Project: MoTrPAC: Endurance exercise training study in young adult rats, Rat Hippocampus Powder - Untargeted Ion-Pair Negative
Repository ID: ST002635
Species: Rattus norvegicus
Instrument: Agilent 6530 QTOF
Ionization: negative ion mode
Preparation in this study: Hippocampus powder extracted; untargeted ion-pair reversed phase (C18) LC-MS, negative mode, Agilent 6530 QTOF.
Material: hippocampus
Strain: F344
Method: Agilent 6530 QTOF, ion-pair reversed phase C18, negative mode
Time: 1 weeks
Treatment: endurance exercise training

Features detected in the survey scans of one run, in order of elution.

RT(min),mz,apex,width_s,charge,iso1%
11.28,1168.051,1.2e3,10,1,68
11.28,1082.167,1.1e3,5,1,73
11.28,1131.104,1.0e3,7,-,-
11.31,226.995,1.8e3,30,-,-
11.31,377.189,1.7e3,10,-,-
11.31,535.084,1.5e3,8,-,-
11.31,838.127,1.2e3,5,1,54
11.36,999.318,2.6e3,7,1,33
11.36,886.059,1.5e3,5,-,-
11.36,892.069,1.4e3,7,1,38
11.36,908.043,1.3e3,8,1,51
11.38,1015.003,1.4e3,6,-,-
11.38,930.028,1.4e3,7,-,-
11.38,1194.131,1.2e3,3,-,-
11.38,1106.274,1.1e3,8,1,44
11.38,1099.983,1.0e3,5,-,-
11.41,982.021,2.1e3,9,-,-
11.41,995.991,1.1e3,8,-,-
11.48,852.084,4.6e3,6,1,35
11.48,937.059,4.1e3,5,1,36
11.48,1107.013,1.5e3,7,-,-
11.48,1191.989,1.3e3,7,1,35
11.48,811.116,1.2e3,4,-,-
11.49,1022.035,3.0e3,6,1,30
11.49,915.077,2.9e3,6,1,33
11.51,1055.348,1.2e3,4,-,-
11.53,910.149,1.8e3,7,1,38
11.53,913.912,1.0e3,6,2,82
11.54,372.214,3.5e3,7,1,21
11.54,366.266,3.4e3,8,1,31
11.54,399.323,2.4e3,7,1,41
11.56,132.924,3.5e3,21,-,-
11.56,231.944,2.0e3,8,-,-
11.56,339.302,1.2e3,12,1,36
11.56,116.929,1.1e3,26,-,-
11.58,402.297,2.6e3,8,1,32
11.59,612.249,1.8e3,7,1,49
11.61,316.920,1.8e3,13,-,-
11.61,128.949,1.1e3,8,-,-
11.66,477.183,2.7e3,8,-,-
11.68,168.989,2.8e3,5,-,-
11.83,357.312,1.8e3,7,1,35
11.89,339.302,3.7e3,9,1,31
11.89,180.990,1.5e3,5,-,-
11.89,485.334,1.2e3,11,-,-
11.91,244.986,2.9e3,10,-,-
11.96,571.854,1.9e3,27,-,-
11.96,161.913,1.1e3,8,-,-
11.98,343.260,1.3e3,8,-,-
11.98,509.191,1.0e3,13,-,-
11.99,656.831,1.7e3,37,-,-
12.04,1166.696,1.4e3,24,-,-
12.04,809.597,1.0e3,22,1,59
12.06,808.598,1.0e3,33,-,-
12.11,432.271,3.6e3,7,1,27
12.11,826.787,1.9e3,35,-,-
12.11,357.313,1.6e3,7,-,-
12.13,996.742,2.0e3,21,-,-
12.13,911.763,1.8e3,38,-,-
12.14,1141.345,3.2e3,6,1,70
12.14,741.809,2.0e3,36,-,-
12.14,1163.323,1.7e3,6,1,81
12.14,836.149,1.7e3,6,1,37
12.18,401.900,2.5e3,6,-,-
12.19,486.877,1.9e3,13,-,-
12.19,1081.719,1.5e3,28,-,-
12.19,511.013,1.0e3,10,-,-
12.21,469.030,2.3e3,6,-,-
12.21,387.026,2.1e3,9,-,-
12.21,551.033,2.0e3,5,-,-
12.21,554.007,1.9e3,6,-,-
12.21,513.992,1.1e3,9,-,-
12.21,595.994,1.0e3,15,-,-
12.23,390.001,1.1e3,23,-,-
12.24,389.241,1.1e3,10,-,-
12.24,119.036,1.1e3,12,-,-
12.26,505.002,2.3e3,21,-,-
12.26,627.020,1.8e3,15,-,-
12.26,629.993,1.6e3,11,-,-
12.26,671.981,1.5e3,15,-,-
12.26,425.973,1.1e3,18,-,-
12.28,463.013,4.3e3,9,-,-
12.28,539.001,1.7e3,14,1,28
12.28,665.965,1.5e3,10,-,-
12.28,662.992,1.4e3,9,-,-
12.28,541.974,1.4e3,10,-,-
12.28,669.007,1.3e3,13,-,-
12.28,383.984,1.1e3,21,-,-
12.29,381.009,2.1e3,14,-,-
12.29,545.016,2.0e3,13,1,42
12.29,430.329,1.6e3,7,1,23
12.29,744.993,1.1e3,11,-,-
12.29,468.961,1.0e3,13,-,-
12.31,465.987,2.8e3,12,-,-
12.31,507.976,2.0e3,19,-,-
12.31,580.988,1.8e3,8,-,-
12.31,547.989,1.8e3,13,-,-
12.31,456.995,1.7e3,8,-,-
12.31,427.354,1.3e3,5,-,-
12.31,422.997,1.3e3,13,-,-
12.31,498.988,1.1e3,14,-,-
12.33,225.927,2.5e3,13,-,-
12.33,276.992,1.4e3,14,-,-
12.34,510.950,1.1e3,13,-,-
12.34,243.899,1.0e3,18,-,-
12.36,217.004,2.1e3,10,-,-
12.36,299.007,1.7e3,10,-,-
12.38,589.977,1.6e3,22,-,-
12.39,310.904,1.2e3,15,-,-
12.43,1181.375,1.4e3,5,1,49
12.48,414.261,3.0e3,8,1,24
12.48,316.922,1.4e3,10,-,-
12.49,669.021,1.1e3,5,-,-
12.49,820.770,1.0e3,40,-,-
12.54,381.008,1.3e3,11,-,-
12.58,294.983,1.5e3,6,-,-
12.58,511.014,1.0e3,9,-,-
12.59,879.387,1.0e3,4,2,126
12.61,595.021,1.1e3,13,-,-
12.64,545.024,1.3e3,41,-,-
12.69,484.375,1.2e3,7,1,45
12.71,613.015,1.0e3,10,-,-
12.76,601.031,1.2e3,18,-,-
12.77,563.027,1.2e3,9,-,-
12.77,645.027,1.1e3,8,-,-
12.81,326.989,1.0e3,14,-,-
12.82,474.234,1.2e3,6,-,-
12.82,769.042,1.0e3,8,-,-
12.82,795.029,1.0e3,8,-,-
12.84,655.034,1.1e3,17,-,-
12.84,651.032,1.1e3,14,-,-
12.84,636.018,1.1e3,14,-,-
12.86,717.049,1.5e3,13,-,-
12.86,425.339,1.5e3,7,-,-
12.86,731.034,1.0e3,7,-,-
12.87,551.035,1.6e3,8,-,-
12.87,100.934,1.6e3,15,-,-
12.87,593.022,1.4e3,20,-,-
12.87,695.029,1.3e3,13,-,-
12.87,747.033,1.2e3,14,-,-
12.87,777.051,1.2e3,12,-,-
12.87,641.032,1.2e3,6,-,-
12.87,559.035,1.1e3,7,-,-
12.87,487.021,1.1e3,20,-,-
12.87,597.035,1.1e3,7,-,-
12.87,543.033,1.0e3,8,-,-
12.89,737.034,1.3e3,14,-,-
12.89,879.049,1.2e3,8,-,-
12.89,400.247,1.1e3,7,-,-
12.91,609.035,1.4e3,14,-,-
12.91,573.032,1.2e3,9,-,-
12.91,665.037,1.1e3,19,-,-
12.91,589.036,1.1e3,20,-,-
12.92,633.034,1.4e3,15,-,-
12.92,743.045,1.2e3,12,-,-
12.94,675.025,1.4e3,13,-,-
12.96,761.038,1.2e3,16,-,-
12.96,619.043,1.2e3,12,-,-
12.97,789.042,1.1e3,10,-,-
12.97,731.016,1.1e3,5,-,-
12.99,428.278,1.3e3,7,-,-
12.99,549.015,1.1e3,8,-,-
13.01,558.329,2.4e3,7,1,32
13.01,555.354,1.6e3,6,-,-
13.01,647.029,1.4e3,13,-,-
13.01,697.044,1.2e3,8,-,-
13.01,585.037,1.2e3,5,-,-
13.01,537.020,1.1e3,35,-,-
13.01,533.036,1.1e3,23,-,-
13.01,938.135,1.0e3,10,-,-
13.02,595.029,1.5e3,7,-,-
13.02,923.041,1.0e3,10,-,-
13.02,829.059,1.0e3,6,-,-
13.04,855.049,1.1e3,7,-,-
13.06,671.042,1.6e3,9,-,-
13.06,887.046,1.4e3,8,-,-
13.06,625.031,1.4e3,9,-,-
13.06,605.037,1.3e3,9,-,-
13.06,589.025,1.1e3,7,-,-
13.07,771.040,1.9e3,13,-,-
13.07,619.033,1.7e3,7,-,-
13.07,845.049,1.5e3,13,-,-
13.07,505.013,1.4e3,30,-,-
13.07,781.031,1.2e3,9,-,-
13.07,1149.612,1.2e3,7,-,-
13.09,721.031,1.8e3,6,-,-
13.09,703.036,1.7e3,13,-,-
13.09,401.338,1.7e3,7,-,-
13.09,803.030,1.5e3,8,-,-
13.09,885.040,1.4e3,15,-,-
13.09,525.031,1.1e3,5,-,-
13.09,943.050,1.1e3,11,-,-
13.09,541.032,1.0e3,12,-,-
13.11,1062.019,3.1e3,5,-,-
13.11,767.044,2.0e3,16,-,-
13.11,966.007,1.9e3,8,-,-
13.11,639.034,1.6e3,23,-,-
13.11,747.049,1.6e3,13,-,-
13.11,385.271,1.4e3,7,-,-
13.11,599.019,1.4e3,10,-,-
13.11,569.038,1.3e3,10,-,-
13.11,143.992,1.3e3,37,-,-
13.11,251.096,1.3e3,5,-,-
13.11,899.038,1.1e3,9,1,50
13.11,718.029,1.0e3,8,-,-
13.11,1001.050,1.0e3,9,-,-
13.12,729.045,1.7e3,15,-,-
13.12,897.042,1.5e3,12,-,-
13.12,141.017,1.3e3,37,-,-
13.12,607.044,1.3e3,11,-,-
13.12,563.035,1.1e3,6,-,-
13.12,829.042,1.1e3,4,-,-
13.12,830.040,1.0e3,14,-,-
13.14,629.029,1.7e3,24,-,-
13.14,811.038,1.7e3,14,-,-
13.14,649.039,1.6e3,15,-,-
13.14,717.036,1.6e3,8,-,-
13.14,511.019,1.6e3,41,-,-
13.14,905.047,1.5e3,16,-,-
13.14,742.045,1.1e3,7,-,-
13.14,939.039,1.0e3,9,-,-
13.16,687.028,2.0e3,8,-,-
13.16,657.046,1.9e3,10,-,-
13.16,701.032,1.8e3,17,-,-
13.16,807.035,1.7e3,16,-,-
13.16,761.044,1.7e3,6,-,-
13.16,795.047,1.6e3,5,-,-
13.16,917.056,1.6e3,8,-,-
13.16,661.032,1.5e3,11,-,-
13.16,457.181,1.5e3,5,-,-
13.16,861.037,1.4e3,15,-,-
13.16,887.052,1.2e3,4,-,-
13.16,891.038,1.2e3,11,-,-
13.16,460.157,1.1e3,8,-,-
13.16,519.028,1.1e3,22,-,-
13.16,513.994,1.1e3,30,-,-
13.16,688.051,1.0e3,10,-,-
13.17,356.171,4.8e3,6,-,-
13.17,378.153,3.8e3,7,-,-
13.17,293.176,3.3e3,6,-,-
13.17,375.180,2.8e3,7,-,-
13.17,787.040,2.2e3,19,1,45
13.17,949.051,1.7e3,11,-,-
13.17,757.027,1.7e3,27,-,-
13.17,623.035,1.6e3,26,-,-
13.17,555.023,1.2e3,22,-,-
13.17,642.046,1.1e3,22,-,-
13.19,613.031,1.9e3,11,-,-
13.19,711.041,1.7e3,10,-,-
13.19,699.030,1.6e3,18,-,-
13.19,639.023,1.4e3,5,-,-
13.19,925.051,1.4e3,19,-,-
13.19,963.046,1.1e3,14,-,-
13.19,716.051,1.0e3,8,-,-
13.21,753.039,2.1e3,17,-,-
13.21,837.043,1.9e3,14,-,-
13.21,609.035,1.7e3,19,-,-
13.21,859.044,1.6e3,20,-,-
13.21,603.035,1.4e3,17,-,-
13.21,635.036,1.4e3,6,-,-
13.21,919.039,1.3e3,10,-,-
13.21,474.981,1.1e3,14,-,-
13.21,529.028,1.1e3,28,-,-
13.21,555.014,1.1e3,9,-,-
13.21,571.029,1.1e3,14,-,-
13.21,694.046,1.0e3,12,-,-
13.22,849.046,1.7e3,11,-,-
13.22,549.027,1.3e3,9,-,-
13.22,939.056,1.2e3,29,-,-
13.22,911.045,1.2e3,9,-,-
13.22,822.052,1.2e3,8,-,-
13.22,539.016,1.1e3,10,-,-
13.22,760.049,1.1e3,9,-,-
13.24,813.040,2.0e3,25,-,-
13.24,749.040,1.7e3,17,-,-
13.24,658.034,1.0e3,17,-,-
13.26,653.040,1.7e3,32,-,-
13.26,597.034,1.6e3,18,-,-
13.26,648.031,1.2e3,18,-,-
13.26,553.030,1.0e3,30,-,-
13.26,718.043,1.0e3,11,-,-
13.27,833.045,2.1e3,17,-,-
13.27,591.032,1.6e3,21,-,-
13.27,625.032,1.6e3,11,-,-
13.27,621.030,1.5e3,15,-,-
13.27,782.043,1.4e3,6,-,-
13.27,917.043,1.3e3,7,-,-
13.27,525.021,1.1e3,18,-,-
13.27,716.044,1.0e3,6,-,-
13.29,627.030,2.2e3,54,-,-
13.29,827.041,1.9e3,14,-,-
13.29,637.027,1.8e3,17,1,64
13.29,589.032,1.6e3,22,-,-
13.29,575.027,1.6e3,22,1,47
13.29,734.044,1.4e3,13,-,-
13.29,547.023,1.2e3,13,-,-
13.29,596.018,1.2e3,6,-,-
13.29,882.059,1.2e3,13,-,-
13.29,646.032,1.2e3,31,-,-
13.29,931.053,1.2e3,14,1,85
13.29,662.035,1.1e3,4,-,-
13.29,955.066,1.1e3,14,-,-
13.29,636.013,1.0e3,25,-,-
13.29,796.043,1.0e3,10,-,-
13.31,801.046,2.9e3,17,-,-
13.31,815.038,2.7e3,21,-,-
13.31,745.045,2.1e3,6,-,-
13.31,655.042,2.0e3,5,1,55
13.31,701.044,2.0e3,10,-,-
13.31,595.038,2.0e3,7,-,-
13.31,685.046,1.9e3,12,-,-
13.31,752.055,1.5e3,7,-,-
13.31,557.021,1.4e3,26,-,-
13.31,923.052,1.4e3,9,-,-
13.31,947.065,1.3e3,37,-,-
13.31,744.038,1.3e3,5,-,-
13.31,973.056,1.2e3,8,-,-
13.32,865.053,2.4e3,31,-,-
13.32,657.034,2.3e3,35,-,-
13.32,717.044,2.3e3,20,-,-
13.32,551.030,2.3e3,48,-,-
13.32,721.040,2.2e3,14,-,-
13.32,809.051,2.2e3,10,-,-
13.32,587.024,1.8e3,10,-,-
13.32,899.061,1.6e3,28,-,-
13.32,834.047,1.4e3,13,-,-
13.34,815.052,2.4e3,14,-,-
13.34,611.034,1.7e3,46,-,-
13.34,549.016,1.5e3,12,-,-
13.34,764.032,1.4e3,13,-,-
13.34,553.015,1.3e3,12,-,-
13.34,844.049,1.2e3,9,-,-
13.34,614.022,1.1e3,10,-,-
13.34,945.053,1.1e3,19,1,64
13.34,594.033,1.1e3,13,-,-
13.34,770.041,1.0e3,15,-,-
13.36,675.037,2.7e3,27,-,-
13.36,709.035,2.7e3,55,-,-
13.36,735.043,2.4e3,30,1,58
13.36,645.035,2.3e3,27,-,-
13.36,715.040,2.2e3,23,-,-
13.36,635.028,2.1e3,14,-,-
13.36,641.037,2.1e3,19,-,-
13.36,629.026,2.0e3,11,-,-
13.36,617.033,1.8e3,27,-,-
13.36,897.056,1.7e3,11,-,-
13.36,770.054,1.6e3,17,-,-
13.36,690.044,1.5e3,5,-,-
13.36,943.073,1.2e3,10,-,-
13.36,900.051,1.0e3,13,-,-
13.37,819.044,2.8e3,23,-,-
13.37,671.039,1.9e3,13,-,-
13.37,875.057,1.8e3,24,-,-
13.37,901.055,1.6e3,21,-,-
13.37,742.038,1.4e3,10,-,-
13.37,724.038,1.4e3,17,-,-
13.37,800.062,1.3e3,6,-,-
13.37,760.030,1.3e3,9,-,-
13.37,975.077,1.3e3,7,-,-
13.37,664.029,1.1e3,7,-,-
13.37,513.999,1.0e3,24,-,-
13.39,665.040,2.8e3,22,-,-
13.39,781.042,2.3e3,26,-,-
13.39,863.056,2.3e3,33,-,-
13.39,647.036,2.2e3,31,-,-
13.41,659.037,2.5e3,29,1,61
13.41,731.034,2.4e3,55,-,-
13.41,887.056,2.2e3,20,-,-
13.41,790.045,1.7e3,14,-,-
13.41,852.055,1.3e3,13,-,-
13.41,644.032,1.2e3,20,-,-
13.41,872.051,1.2e3,8,-,-
13.41,886.051,1.1e3,13,-,-
13.42,651.029,2.5e3,46,1,61
13.42,587.021,2.3e3,13,-,-
13.42,867.047,2.3e3,31,-,-
13.42,449.151,2.2e3,5,-,-
13.42,619.028,2.0e3,25,-,-
13.42,913.049,1.7e3,29,-,-
13.42,554.011,1.4e3,33,-,-
13.42,706.033,1.2e3,10,-,-
13.42,694.032,1.2e3,13,-,-
13.42,918.060,1.1e3,14,-,-
13.44,727.037,3.4e3,45,1,37
13.44,821.048,2.7e3,24,-,-
13.44,847.055,2.3e3,37,-,-
13.44,831.061,2.2e3,10,-,-
13.44,597.027,2.0e3,22,-,-
13.44,844.065,1.7e3,5,-,-
13.44,732.051,1.6e3,8,-,-
13.44,925.063,1.5e3,36,1,63
13.44,628.029,1.4e3,5,-,-
13.44,935.068,1.2e3,9,-,-
13.44,948.067,1.0e3,9,-,-
13.46,711.037,3.0e3,31,-,-
13.46,715.038,3.0e3,30,-,-
13.46,514.285,2.9e3,5,1,32
13.46,823.045,2.9e3,39,-,-
13.46,669.026,2.6e3,9,-,-
13.46,869.058,2.4e3,45,-,-
